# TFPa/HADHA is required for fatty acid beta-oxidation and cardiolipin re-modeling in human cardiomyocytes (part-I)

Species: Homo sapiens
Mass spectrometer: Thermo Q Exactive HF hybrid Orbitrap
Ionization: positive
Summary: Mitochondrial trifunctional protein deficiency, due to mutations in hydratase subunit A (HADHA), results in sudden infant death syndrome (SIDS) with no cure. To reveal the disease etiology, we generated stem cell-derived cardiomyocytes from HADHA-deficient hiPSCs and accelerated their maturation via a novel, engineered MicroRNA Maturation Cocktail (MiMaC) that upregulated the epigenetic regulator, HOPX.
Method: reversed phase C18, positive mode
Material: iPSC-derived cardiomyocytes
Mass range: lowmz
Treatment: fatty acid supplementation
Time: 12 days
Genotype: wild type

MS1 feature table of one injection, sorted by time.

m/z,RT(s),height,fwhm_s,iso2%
278.8932,62,2.1e5,30,-
316.3208,62,4.3e5,3,-
520.3396,62,2.6e5,3,-
502.2926,63,1.9e5,3,-
242.2842,63,1.4e5,2,-
154.0443,63,1.3e5,126,-
135.0837,64,1.3e5,4,-
220.9343,64,2.2e5,58,-
318.2999,64,2.2e5,3,-
313.1431,65,6.8e5,2,-
358.2010,65,5.3e5,2,-
300.2894,65,3.3e5,3,-
335.1251,65,2.9e5,2,-
371.2488,66,3.1e5,2,-
184.0994,67,6.5e5,2,-
307.2168,67,4.0e5,3,-
442.3522,67,3.1e5,3,-
316.3208,67,3.9e5,3,-
185.1073,67,2.4e5,2,-
258.2791,67,1.8e5,3,-
515.3659,67,1.7e5,2,-
466.2925,68,1.0e6,3,-
131.1623,68,5.4e5,2,-
488.2744,68,2.3e5,3,-
471.3400,68,2.2e5,3,-
493.3529,68,1.9e5,2,-
538.4580,68,1.5e5,3,-
510.2562,68,1.4e5,3,-
284.2945,68,5.0e5,3,-
449.3266,68,2.2e5,3,-
427.3136,69,2.5e5,2,-
405.3004,69,1.7e5,2,-
298.3467,69,2.7e5,2,-
748.5412,69,2.1e5,3,-
398.3054,69,2.0e5,2,-
196.1802,69,1.5e5,10,-
792.5663,69,1.5e5,2,-
660.4886,70,3.7e5,3,-
444.3079,70,3.2e5,2,-
704.5153,70,3.1e5,3,-
572.3345,70,2.8e5,2,-
486.3552,70,2.2e5,3,-
138.0913,70,1.9e5,47,-
282.2789,70,6.3e5,3,-
616.4626,70,4.8e5,2,-
322.2714,71,6.8e5,3,-
572.4366,71,6.7e5,3,-
214.1017,71,5.9e5,19,-
214.1052,71,2.6e5,20,-
440.3579,71,8.4e5,2,-
484.3840,71,8.3e5,3,-
528.4104,71,8.0e5,2,-
396.3317,71,6.1e5,2,-
352.3055,71,2.4e5,2,-
530.2875,72,8.2e5,3,4
552.2696,72,1.9e5,2,-
416.3517,72,1.7e5,3,-
247.2267,72,5.9e5,3,-
264.2530,72,2.8e5,2,-
292.2843,72,1.8e5,3,-
340.1842,72,1.4e5,2,-
510.2563,74,1.0e6,3,-
156.1131,74,7.5e5,15,-
496.3393,74,4.7e5,3,-
395.2764,74,4.6e5,3,-
418.3523,74,4.4e5,2,-
568.2149,74,3.0e5,3,34
355.2841,74,1.6e5,3,-
390.3212,74,1.6e5,3,-
931.5771,74,1.6e5,2,-
572.2272,74,1.5e5,3,-
371.2402,74,1.3e5,24,-
562.1978,74,1.3e5,3,-
332.3310,74,1.5e5,3,-
300.9922,74,1.5e5,2,-
196.1784,74,1.3e5,7,-
214.0703,77,1.6e5,17,-
474.3573,77,1.5e5,2,-
142.0038,77,1.5e5,7,-
156.1130,79,6.8e5,4,-
327.1522,79,3.3e5,2,-
302.3051,80,4.8e5,3,-
196.1795,81,1.3e5,10,-
518.3214,81,3.9e5,3,-
522.3553,82,7.0e5,3,-
156.1131,83,7.3e5,11,-
395.2766,83,2.2e5,3,-
418.3524,83,1.5e5,3,-
196.1611,83,1.4e5,4,-
390.3214,83,1.3e5,3,-
330.3366,84,2.9e5,3,-
135.0837,84,1.8e5,9,-
450.3576,84,1.3e6,3,5
144.1746,84,1.4e5,27,-
214.1017,86,5.4e5,5,-
196.1800,86,1.6e5,8,-
129.1022,87,4.4e5,15,-
152.0472,87,4.0e5,235,-
256.0283,88,1.4e5,2,-
488.8660,88,1.3e5,2,-
284.2945,88,1.7e5,3,-
135.0837,88,1.6e5,7,-
375.3215,89,6.2e5,3,-
170.1174,89,2.5e5,3,-
352.2464,89,2.3e5,3,-
466.8531,89,1.9e5,2,-
172.1332,89,1.8e5,3,-
164.9204,89,1.6e5,26,-
131.1623,89,6.5e5,24,-
390.2638,89,1.5e5,3,-
228.2323,89,1.5e5,4,-
444.3681,90,2.7e5,5,-
444.8398,90,1.9e5,2,-
522.3553,90,9.0e5,3,6
422.8266,90,2.4e5,3,-
360.2531,91,4.8e5,2,-
400.8138,91,2.0e5,2,-
196.1799,91,1.4e5,7,-
590.4260,92,1.6e5,2,-
226.9511,92,1.4e5,26,-
378.8006,92,1.4e5,2,-
124.0869,92,4.1e5,70,-
480.3445,92,3.4e5,3,-
532.3370,92,2.5e5,3,-
304.2481,92,2.0e5,3,-
634.4521,92,1.5e5,3,-
332.2792,92,1.4e5,2,-
480.3088,92,1.4e5,2,-
546.3998,92,1.4e5,3,-
450.3576,93,6.6e5,3,-
256.2996,94,1.3e6,3,-
293.2473,94,2.1e5,3,-
330.2425,94,4.5e5,3,-
375.3214,95,7.0e5,2,-
172.1331,95,2.6e5,2,-
352.2467,95,2.4e5,3,-
270.3153,95,1.6e5,2,-
156.1131,96,7.9e5,16,-
304.2997,96,4.9e5,3,-
438.2976,96,4.7e5,3,-
402.3576,96,3.2e5,3,-
188.1279,96,1.5e5,3,-
388.1875,96,1.4e5,3,-
211.1935,96,1.4e5,5,-
482.3601,96,1.3e5,3,-
214.0738,96,2.8e5,44,-
196.1792,96,1.4e5,5,-
476.3733,98,7.6e5,3,-
196.1590,99,1.5e5,39,-
214.0704,99,1.7e5,8,-
125.1073,99,1.6e5,56,-
196.1802,99,1.3e5,3,-
558.3195,100,1.4e5,2,-
386.3375,100,3.9e5,3,-
408.3196,100,1.4e5,3,-
590.2957,101,5.8e5,3,32
127.5862,101,5.6e5,3,-
127.5893,101,3.7e5,3,-
600.3241,101,2.3e5,3,-
648.2544,101,2.3e5,3,-
594.3072,101,1.8e5,3,-
135.0837,101,1.7e5,9,-
688.5199,101,1.6e5,3,-
127.8370,101,1.6e5,3,-
584.2787,101,1.4e5,2,-
644.4941,102,2.1e5,3,-
347.2478,102,1.8e5,2,-
331.2168,102,2.0e5,2,-
346.2393,102,2.4e5,4,-
198.1766,102,2.2e5,65,-
600.4675,102,2.1e5,4,-
286.3103,103,2.2e5,3,-
556.4419,103,2.0e5,4,-
468.3895,104,3.2e5,4,-
512.4153,104,3.1e5,4,-
424.3631,104,3.0e5,4,-
135.0837,104,1.5e5,5,-
196.1779,104,1.3e5,4,-
380.3369,105,1.8e5,4,-
464.3137,105,2.3e5,4,-
371.3267,106,5.1e5,3,-
427.2662,106,2.5e5,3,-
393.3086,106,2.1e5,3,-
422.3109,106,1.9e5,3,-
416.3847,106,1.9e5,3,-
269.1357,106,1.4e5,3,-
452.3733,106,8.3e5,2,-
330.3365,106,2.1e5,2,-
196.1798,107,1.3e5,9,-
237.1636,108,1.7e5,3,-
214.0699,108,1.3e5,3,-
214.1086,110,1.8e5,3,-
512.4152,110,1.4e5,2,-
468.3892,110,1.5e5,4,-
135.0837,110,2.0e5,6,-
424.3631,110,1.4e5,2,-
146.0633,112,1.9e5,42,-
353.3525,113,8.8e5,3,-
196.1794,113,1.3e5,8,-
214.1052,114,2.7e5,13,-
